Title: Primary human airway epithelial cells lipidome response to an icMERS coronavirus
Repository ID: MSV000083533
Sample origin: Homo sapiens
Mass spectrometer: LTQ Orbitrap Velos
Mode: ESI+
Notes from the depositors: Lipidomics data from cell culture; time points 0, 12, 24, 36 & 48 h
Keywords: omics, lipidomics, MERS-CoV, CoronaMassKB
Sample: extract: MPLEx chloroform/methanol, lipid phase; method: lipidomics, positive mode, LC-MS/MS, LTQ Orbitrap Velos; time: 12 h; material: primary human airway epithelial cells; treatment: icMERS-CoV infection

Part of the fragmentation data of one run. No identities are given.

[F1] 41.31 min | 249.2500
132.0970: 100
231.1081: 12
132.9290: 6
213.1698: 3

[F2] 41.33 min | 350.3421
333.3097: 100
332.3839: 99
315.2689: 41
291.2254: 33
331.7272: 24
219.2665: 19
305.8636: 18
290.0986: 16
234.1918: 16
289.3345: 15
264.2240: 10
259.2613: 10
168.1397: 10
293.6845: 9

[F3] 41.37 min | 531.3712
513.4120: 100
514.3519: 36
475.3620: 24
473.3065: 23
499.3840: 16
523.0308: 14
446.2570: 14
471.2751: 13
399.3287: 11
487.2219: 11
496.2183: 10
485.5146: 10
409.3909: 9
443.4604: 9

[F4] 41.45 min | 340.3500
323.3362: 100
305.3216: 42
322.3418: 31
304.3221: 17
303.3398: 5
256.3014: 4
241.2424: 3

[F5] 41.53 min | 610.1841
355.0703: 100
285.0099: 26
299.0620: 23
221.0845: 23
239.0951: 17
149.0451: 15
281.0514: 10
400.9849: 10
415.0367: 9
418.9959: 8
167.0554: 6
344.9764: 4

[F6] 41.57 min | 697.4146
599.6617: 100
577.6912: 19
679.4116: 17
637.5261: 17
680.5115: 10
638.6250: 10
661.7707: 4

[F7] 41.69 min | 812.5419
725.6146: 100
605.6124: 89
207.9747: 71
627.6401: 52
714.6794: 35
485.2986: 12
184.0593: 11
753.7905: 10
794.6417: 9
454.3232: 6
528.4586: 5
795.7264: 5
435.3154: 4
727.3596: 4

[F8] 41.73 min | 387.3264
201.1119: 100
370.3451: 46
369.3373: 37
329.2646: 13
331.2348: 10
255.2221: 9
267.2547: 9
327.2378: 7
219.1697: 7
201.9823: 7
173.0790: 6
345.2850: 5
268.7367: 4
341.3835: 4

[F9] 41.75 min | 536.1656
299.0622: 100
281.0515: 50
149.0451: 47
415.0371: 43
344.9768: 21
167.0557: 19
359.0291: 15
223.0638: 10
221.0845: 9
239.0952: 7
341.0180: 6
225.0430: 4
326.9665: 3
264.2688: 3

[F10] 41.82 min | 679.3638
661.3497: 100
662.5939: 89
635.5503: 15
184.1070: 10
601.5856: 8
594.0712: 8
423.2660: 7
619.3763: 7
419.1803: 7
549.4850: 6
567.3302: 6
411.2391: 6
285.1883: 6
400.3434: 5

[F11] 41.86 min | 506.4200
488.4541: 100
489.4748: 81
448.3008: 27
421.1940: 22
470.5003: 20
471.5309: 19
386.2772: 19
418.3188: 18
419.3211: 17
447.4182: 15
409.4748: 13
420.2709: 13
446.3619: 11
378.2309: 11

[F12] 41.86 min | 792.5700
184.0736: 100
120.9663: 55
482.2347: 37
311.2584: 33
481.2326: 32
312.2625: 26
361.2744: 26
431.2158: 23
384.2582: 20
383.2567: 19
432.2178: 19
362.2776: 18
484.2528: 18
310.2458: 14

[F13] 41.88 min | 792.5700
607.6554: 100
482.2734: 55
774.6031: 50
481.2509: 38
431.3297: 20
606.6170: 17
484.3862: 16
432.2151: 15
483.2976: 11
605.5759: 11
429.3019: 11
430.2314: 10
733.6251: 7
184.1347: 6

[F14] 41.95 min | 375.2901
239.1867: 100
136.9928: 16
357.2998: 8
253.2265: 6
105.1245: 5
358.2578: 4

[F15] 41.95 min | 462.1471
359.0267: 100
137.0970: 40
234.8332: 37
95.0846: 36
123.1168: 36
305.9301: 34
97.1013: 34
343.1783: 33
383.2055: 32
391.8400: 32
213.1144: 32
100.0129: 31
266.8257: 27

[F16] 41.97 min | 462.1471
445.0800: 100
443.4094: 4

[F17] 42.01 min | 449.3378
431.4259: 100
432.3554: 15
403.3857: 15
391.2919: 14
413.4575: 14
433.2054: 14
389.3133: 8
414.2994: 7
137.1505: 7
140.0841: 6
225.1826: 6
165.1258: 5
239.0309: 5
309.2100: 5

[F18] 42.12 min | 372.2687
356.1672: 100
354.2000: 55
355.2186: 31
337.1407: 16
283.2830: 15
259.2213: 13
260.2798: 13
242.2703: 10
336.3436: 8
316.2224: 7
235.2810: 6
286.9052: 6
147.0689: 5
210.1360: 5

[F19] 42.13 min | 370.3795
195.0356: 100
352.3820: 83
325.3275: 71
102.0915: 55
328.0853: 54
95.0852: 50
109.1011: 32
207.2467: 32
310.0106: 26

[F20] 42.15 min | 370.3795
352.4193: 100
353.3383: 30
325.3220: 17
314.2865: 14
282.1485: 13
328.2386: 6
307.1618: 6
355.2084: 6
362.3002: 5
334.3893: 5
102.1109: 5
202.0314: 5
299.2769: 5
284.3353: 4

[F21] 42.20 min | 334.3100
316.3309: 100
317.2340: 60
274.2319: 30
171.1290: 20
257.3080: 20
149.0650: 14
167.1263: 13
204.1798: 12
299.3557: 12
113.0268: 11
292.3104: 11
288.2122: 10
255.2137: 10
290.2995: 8

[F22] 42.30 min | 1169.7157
1082.7467: 100
878.7576: 29
908.1052: 25
1151.5292: 24
1046.6675: 20
719.6409: 20
843.3378: 19
1083.6309: 17
1085.1266: 16
723.5439: 15
1081.8201: 14
889.4857: 13
1007.9880: 13
856.8798: 12

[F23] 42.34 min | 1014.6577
528.5740: 100
852.8417: 32
690.6998: 27
996.7544: 18
510.5185: 18
852.2258: 12
949.1803: 9
929.7421: 7
954.8738: 7
940.7333: 6
971.3513: 6
939.6908: 5
956.8232: 5
732.5095: 5

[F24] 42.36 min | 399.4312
299.2040: 100
255.2258: 18
381.4144: 14
199.1773: 12
273.2666: 6
382.2743: 4
321.3243: 4

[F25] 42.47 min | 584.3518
567.4638: 100
566.6410: 49
371.2743: 28
373.3256: 22
361.1852: 18
565.7707: 15
323.1835: 14
549.5284: 6
524.6160: 5
541.4854: 5
568.3609: 5
526.4953: 5
575.8981: 4
484.4134: 4

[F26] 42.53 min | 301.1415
283.0907: 100
241.2350: 27
284.2028: 27
240.2265: 26
259.2018: 22
173.1469: 17
184.2281: 14
213.2018: 12
137.1079: 10
179.1318: 10
227.2118: 9
177.1964: 8
219.1323: 8
153.1050: 7

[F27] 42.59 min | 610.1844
355.0704: 100
285.0100: 28
221.0846: 24
299.0621: 24
239.0951: 18
149.0451: 17
281.0514: 11
415.0369: 11
400.9849: 10
418.9959: 8
167.0556: 6
344.9772: 4

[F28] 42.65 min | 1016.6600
530.6311: 100
854.6655: 71
998.5157: 41
529.7185: 35
931.9144: 33
528.6052: 30
511.4816: 23
691.7712: 22
954.8811: 21
911.6302: 19
867.5931: 19
754.6261: 18
959.7573: 17
692.6611: 16

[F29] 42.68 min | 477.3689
459.5372: 100
460.4330: 62
417.3647: 10
323.2897: 8
442.4577: 8
269.3107: 8
458.5356: 7
345.3027: 7
403.4029: 7
421.3226: 7
445.4094: 6
389.0581: 6
405.4401: 5
277.1644: 5

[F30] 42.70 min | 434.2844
311.1608: 100
105.0142: 18
235.0955: 15
233.0974: 7
417.2778: 5
416.2133: 5
339.2505: 5
323.0172: 5

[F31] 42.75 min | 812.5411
725.6344: 100
605.6658: 89
207.9610: 66
627.7418: 45
714.6766: 40
184.0961: 10
794.6089: 9
753.7384: 9
726.3242: 7
645.7002: 7
795.7556: 5
727.5819: 4
454.4159: 4
485.3935: 3

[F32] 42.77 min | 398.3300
380.2972: 100
352.3731: 71
137.0591: 62
107.0015: 51
381.3047: 47
135.0386: 33
338.2894: 31
299.2151: 31
136.0163: 18
389.8620: 13
339.1332: 13
309.3568: 13
199.1046: 12
354.3563: 10

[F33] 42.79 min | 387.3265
201.1262: 100
369.3565: 66
219.2100: 12
331.2105: 11
173.0954: 11
370.3513: 7
327.2300: 6
257.2419: 5
313.2299: 5
352.3490: 4
255.2200: 3
149.1207: 3
329.3560: 3

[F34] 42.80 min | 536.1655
299.0619: 100
281.0513: 50
415.0367: 46
149.0449: 46
344.9763: 19
167.0555: 18
359.0287: 16
223.0636: 9
221.0843: 9
341.0177: 7
239.0948: 6
225.0431: 3
326.9655: 3

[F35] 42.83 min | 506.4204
488.9505: 100
438.3017: 59
460.3938: 58
108.0442: 47
173.9517: 44
240.9356: 39
300.3261: 37
424.9836: 29
460.9470: 28
343.0153: 27
499.2129: 26
260.8079: 19
488.4542: 18
189.1824: 17

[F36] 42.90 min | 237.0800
195.0363: 100
116.9682: 96
134.9787: 12
237.0829: 4
152.9892: 3

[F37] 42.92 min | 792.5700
184.0736: 100
431.2152: 25
482.2357: 23
481.2329: 18
432.2224: 14
120.9668: 11
384.2589: 10
484.2514: 9
139.0971: 8
311.2542: 8
106.8865: 8
185.0777: 7
387.7160: 7
465.0221: 7

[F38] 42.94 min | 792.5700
607.7168: 100
774.6110: 65
792.5742: 20
606.6403: 18
482.4091: 17
758.7269: 15
605.6901: 11
775.6290: 9
481.4143: 7
431.3301: 7
733.6263: 7
732.6680: 6
483.4502: 5
484.4682: 5

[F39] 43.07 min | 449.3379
431.4129: 100
432.3557: 27
433.2874: 21
413.4275: 13
389.1431: 9
364.2018: 6
419.4216: 6
304.0768: 6
390.2532: 5
359.3470: 5
391.4478: 5
335.2918: 5
404.4247: 5
407.2622: 5

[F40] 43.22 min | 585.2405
569.0671: 100
212.2181: 11
340.1534: 7
567.4269: 7
211.1628: 5
340.9491: 5
528.4589: 3

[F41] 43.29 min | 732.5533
184.0995: 100
673.5536: 41
547.5442: 20
715.6714: 20
714.6725: 16
674.5469: 15
672.9486: 5
549.6556: 5
591.7889: 4
697.5182: 3

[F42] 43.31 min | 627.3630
505.3751: 100
429.2813: 47
221.1406: 16
325.3194: 15
609.5089: 13
504.4250: 11
309.2173: 10
193.1436: 9
297.1994: 8
351.3134: 8
167.0921: 7
549.4808: 6
323.2113: 5
610.4161: 5

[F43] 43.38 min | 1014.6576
528.6775: 100
852.7079: 71
690.6606: 38
929.6464: 16
996.9401: 12
510.6060: 11
940.9169: 11
970.7563: 11
956.5620: 10
955.1912: 8
928.6567: 8
842.7667: 8
916.8813: 7
878.6754: 7

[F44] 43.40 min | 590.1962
573.4625: 100
572.4690: 28
280.1231: 14
571.5668: 10
530.3661: 8
311.3504: 6
554.3302: 5
531.3920: 5
532.4249: 4
546.2247: 4
555.2996: 3
395.2790: 3

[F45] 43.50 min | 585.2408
568.1532: 100
211.1766: 20
340.0211: 12
566.4802: 3

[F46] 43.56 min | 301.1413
301.1419: 100
240.2319: 45
282.3156: 15
129.0614: 6
282.2800: 6
283.1637: 6
266.2898: 5
189.1265: 5
283.3248: 5
185.1357: 5
169.1861: 5
180.9001: 5
212.1712: 4

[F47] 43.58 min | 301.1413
283.2974: 100
240.2574: 40
213.1900: 22
220.1279: 18
284.1936: 16
191.1650: 12
169.0650: 9
133.1451: 8
269.2239: 7
139.0191: 7
241.2293: 6
188.9502: 6
274.2825: 5
292.2964: 5

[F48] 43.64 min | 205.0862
149.1374: 100
187.1687: 64
145.1246: 31
188.2354: 13
177.1619: 9
163.0959: 8
144.1021: 5
147.1526: 4

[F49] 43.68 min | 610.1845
355.0703: 100
285.0099: 96
299.0621: 53
221.0845: 47
149.0450: 42
239.0952: 34
281.0514: 24
400.9852: 23
418.9956: 18
167.0556: 17
344.9765: 15
266.9991: 8
415.0365: 7
225.0432: 7

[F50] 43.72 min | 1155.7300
698.6840: 100
1137.9806: 72
1138.5812: 64
1082.6879: 63
873.8116: 59
799.5006: 51
719.7065: 44
902.7274: 43
867.4580: 42
497.2654: 41
1140.9242: 40
828.8939: 35
1097.8613: 32
1067.0897: 28

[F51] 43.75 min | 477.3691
459.4256: 100
460.3918: 60
419.4174: 22
417.4232: 19
421.3721: 16
415.5007: 10
209.1776: 9
432.3947: 8
403.3258: 8
412.9831: 8
442.4014: 8
420.4633: 7
315.3167: 7
357.3527: 6

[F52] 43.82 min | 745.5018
184.0733: 100
463.2199: 59
124.9376: 12
185.0773: 12
120.9667: 10
286.2471: 9
142.9481: 9
461.2093: 8
340.2917: 6
117.0698: 6
285.2433: 5
125.0012: 3
339.2902: 3
245.1269: 3

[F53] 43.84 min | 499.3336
443.2709: 100
499.3340: 16
387.2082: 15

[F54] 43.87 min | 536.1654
299.0618: 100
281.0512: 48
149.0449: 44
415.0365: 42
344.9763: 19
167.0555: 17
359.0284: 16
221.0841: 9
223.0635: 9
239.0947: 6
341.0180: 6
326.9659: 4
225.0426: 3

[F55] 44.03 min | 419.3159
275.1042: 100
127.0772: 43
293.1667: 22
148.9987: 12
85.0999: 9
401.3939: 3
275.8123: 3

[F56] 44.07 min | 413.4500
301.1414: 100
189.0157: 33
171.0053: 15
111.0441: 10
302.1449: 10
101.0592: 4
254.9485: 3
410.4140: 3
305.0185: 3

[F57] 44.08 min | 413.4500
395.3087: 100
301.1667: 88
396.3361: 38
353.2783: 23
313.1855: 16
255.1501: 16
287.3047: 12
269.2778: 11
397.2469: 9
223.1254: 9
309.0910: 8
285.2719: 8
302.2199: 8
337.3130: 7

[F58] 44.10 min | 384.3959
367.3499: 100
324.3427: 42
368.2251: 24
255.2186: 13
241.2256: 8
325.2967: 7
339.3156: 6
329.3703: 5
327.3063: 5
273.3043: 4
213.1801: 4
310.8528: 4
215.1703: 4
357.3349: 4

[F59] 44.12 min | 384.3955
323.3305: 100
366.3702: 17
362.6595: 10
245.9719: 8
313.0821: 8
236.7306: 8
328.8945: 8
187.9285: 8
324.7408: 7
226.9503: 7
314.7124: 7
257.8698: 7

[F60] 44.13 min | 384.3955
323.3549: 100
366.3545: 69
367.3868: 41
324.1635: 22
338.6581: 18
348.4313: 8
320.3434: 8
325.2620: 8
248.2969: 8
175.1970: 7
356.1855: 6
337.4080: 5
311.1462: 5
264.2264: 5

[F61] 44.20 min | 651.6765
184.0735: 100
185.0775: 17
539.2513: 11
595.3217: 9
326.3406: 7
117.0706: 6
181.0812: 5
431.1802: 4
111.8957: 4
155.9562: 4
326.0367: 4
410.4775: 4
384.4608: 3

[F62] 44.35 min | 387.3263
201.1243: 100
369.2988: 32
370.3746: 16
243.1476: 13
267.3268: 10
219.1563: 9
331.1733: 9
173.1403: 8
202.0502: 5
345.3279: 5
341.2012: 5
329.2734: 4
327.1862: 4
183.1606: 4

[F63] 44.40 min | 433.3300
98.9844: 100
210.9503: 30
149.0233: 22
208.9531: 19
320.9194: 6
377.2212: 5
322.9150: 5
349.7652: 3
117.0694: 3
412.3263: 3

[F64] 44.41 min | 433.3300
320.9050: 100
322.9708: 68
275.1942: 66
293.1664: 63
289.1895: 61
415.3483: 61
127.1031: 58
433.3328: 56
307.2421: 55
141.1212: 41
416.3390: 31
377.3693: 22
319.0197: 13
99.1245: 11

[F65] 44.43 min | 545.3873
527.4388: 100
528.4457: 53
485.3230: 23
510.4177: 23
487.5364: 14
471.4518: 12
459.5241: 10
509.3439: 9
483.3443: 8
415.2322: 8
391.4138: 8
486.3970: 7
325.3337: 7
460.6746: 7

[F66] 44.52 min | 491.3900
473.4077: 100
431.3666: 20
474.2249: 18
483.1221: 17
435.4186: 13
433.3935: 13
351.1341: 12
403.3264: 11
417.3969: 11
455.4559: 10
357.2365: 8
449.4350: 8
389.1735: 7
447.3629: 7

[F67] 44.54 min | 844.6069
264.2687: 100
283.0191: 26
184.0734: 18
282.2787: 13
252.2688: 11
520.5095: 8
504.5134: 6
562.4893: 6
659.6009: 5
502.5005: 4
284.0226: 4

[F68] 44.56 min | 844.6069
659.7165: 100
520.6048: 17
502.5971: 14
264.2729: 13
826.6564: 5
481.3400: 4
682.7750: 4
482.3861: 4
584.6266: 4
283.0378: 3

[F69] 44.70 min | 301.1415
283.3039: 100
181.1857: 19
265.2126: 19
171.1234: 15
255.2791: 13
191.0373: 9
243.8712: 7
151.1985: 6
111.1230: 5
219.1768: 5
167.1329: 4
273.2653: 4
182.1566: 3

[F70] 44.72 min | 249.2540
132.0724: 100
118.1016: 32
231.1664: 12

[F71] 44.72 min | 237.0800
195.0363: 100
116.9682: 53
237.0832: 10
134.9787: 8

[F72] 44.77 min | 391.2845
279.2076: 100
149.0484: 87
113.0878: 32
261.0806: 22
166.9944: 14
373.4108: 8
278.2303: 4

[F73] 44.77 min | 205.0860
159.1163: 100
121.1011: 95
135.1161: 82
177.1244: 78
146.8303: 67

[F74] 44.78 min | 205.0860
149.0780: 100
187.0147: 22
188.1537: 15
163.1614: 12
148.1302: 10
177.1605: 9
121.0946: 8
147.1806: 7
159.1145: 6
163.9611: 5

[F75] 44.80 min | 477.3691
459.4414: 100
460.2909: 98
441.4133: 24
421.4006: 22
417.2505: 22
403.2281: 21
419.3853: 16
461.2119: 8
420.6744: 8
469.2271: 7
255.1137: 7
431.4099: 7
442.4089: 7
418.2852: 7

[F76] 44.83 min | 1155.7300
1070.8508: 100
855.7654: 80
909.8566: 78
1059.8882: 72
1023.6564: 72
805.6652: 64
871.1682: 62
806.8314: 54
815.5638: 46
713.6266: 45
807.5474: 42
817.5797: 41
1011.8999: 39
387.0186: 35

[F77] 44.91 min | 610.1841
355.0699: 100
285.0097: 29
221.0842: 25
299.0617: 24
239.0948: 18
149.0449: 16
371.0468: 12
281.0513: 11
415.0365: 10
400.9847: 10
418.9953: 9
167.0554: 7
344.9765: 5
372.0495: 4

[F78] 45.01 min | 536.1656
299.0619: 100
281.0512: 50
149.0449: 47
415.0366: 45
344.9764: 19
167.0555: 17
359.0286: 16
223.0637: 10
221.0841: 9
341.0176: 7
239.0947: 6
326.9654: 3

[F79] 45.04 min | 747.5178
184.0733: 100
463.2191: 13
185.0770: 12
465.2350: 7
142.9480: 4

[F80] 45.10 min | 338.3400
338.3438: 100
321.3193: 42
303.2886: 21
320.2675: 14
282.2264: 6
254.2738: 6
212.2121: 5
240.2194: 4
268.3319: 4
246.2350: 3
296.2513: 3
302.2465: 3
226.1934: 3
123.1411: 2

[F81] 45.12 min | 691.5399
184.0050: 100
673.5954: 32
674.5745: 8

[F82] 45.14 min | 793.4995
457.2783: 100
455.2807: 29
775.5703: 21
459.3531: 17
429.2374: 16
483.2786: 14
485.3230: 12
431.3469: 7
359.2442: 3

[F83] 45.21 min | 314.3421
296.3204: 100
297.2078: 35
255.1966: 7
239.2016: 6
279.2628: 5
254.3136: 5
210.2304: 4
257.0272: 4
272.3326: 4
185.1124: 4
183.1740: 3
90.1052: 3

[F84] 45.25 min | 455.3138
437.3913: 100
315.1996: 32
329.2162: 30
413.3881: 22
438.3583: 20
395.2500: 19
397.3033: 15
357.3201: 13
419.3101: 12
295.2362: 12
371.2255: 12
175.0210: 11
325.1898: 11
335.2742: 10

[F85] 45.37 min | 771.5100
120.9662: 100
312.2618: 66
340.2930: 64
311.2581: 54
432.2203: 52
460.2517: 48
339.2896: 46
341.2959: 39
433.2227: 38
313.2642: 36
184.0735: 36
461.2542: 36
431.2172: 33
459.2484: 26

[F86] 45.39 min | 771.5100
460.3303: 100
432.2630: 99
461.2943: 94
753.5992: 85
433.2350: 85
431.2611: 66
459.3072: 62
599.5793: 32
673.7007: 18
697.6083: 9
679.5978: 8
712.5750: 7
715.6033: 7
487.3904: 6

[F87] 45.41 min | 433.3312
275.1757: 100
289.1149: 100
127.0680: 82
141.0727: 79
85.1106: 49
307.2797: 46
293.2648: 44
321.0451: 31
322.9798: 22
99.0813: 15
415.4909: 14
149.0032: 11
416.3765: 7
276.0884: 4

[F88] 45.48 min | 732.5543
184.0260: 100
714.5394: 12
715.5229: 10
547.5790: 9
673.5417: 7
591.7460: 4

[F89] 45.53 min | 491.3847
473.4641: 100
433.4002: 14
474.4987: 14
431.3762: 13
417.3735: 11
455.5367: 10
377.3824: 7
435.4182: 6
403.0464: 6
459.5165: 6
456.3438: 5
371.4059: 5
447.6783: 5
195.1335: 5

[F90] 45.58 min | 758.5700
184.0104: 100
503.1068: 38
281.0015: 32
699.6007: 24
429.0925: 22
573.5490: 17
740.5687: 11
741.5378: 7
355.1271: 6
617.6758: 5
504.2291: 4
575.6277: 3
341.1773: 3
430.1395: 3

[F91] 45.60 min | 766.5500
184.0732: 100
133.0858: 28
247.2051: 18
291.2320: 18
625.5239: 13
120.9669: 13
146.9810: 13
463.2200: 10
275.8151: 8
295.2723: 8
164.0083: 8
408.4340: 7
183.9270: 7
388.9351: 7
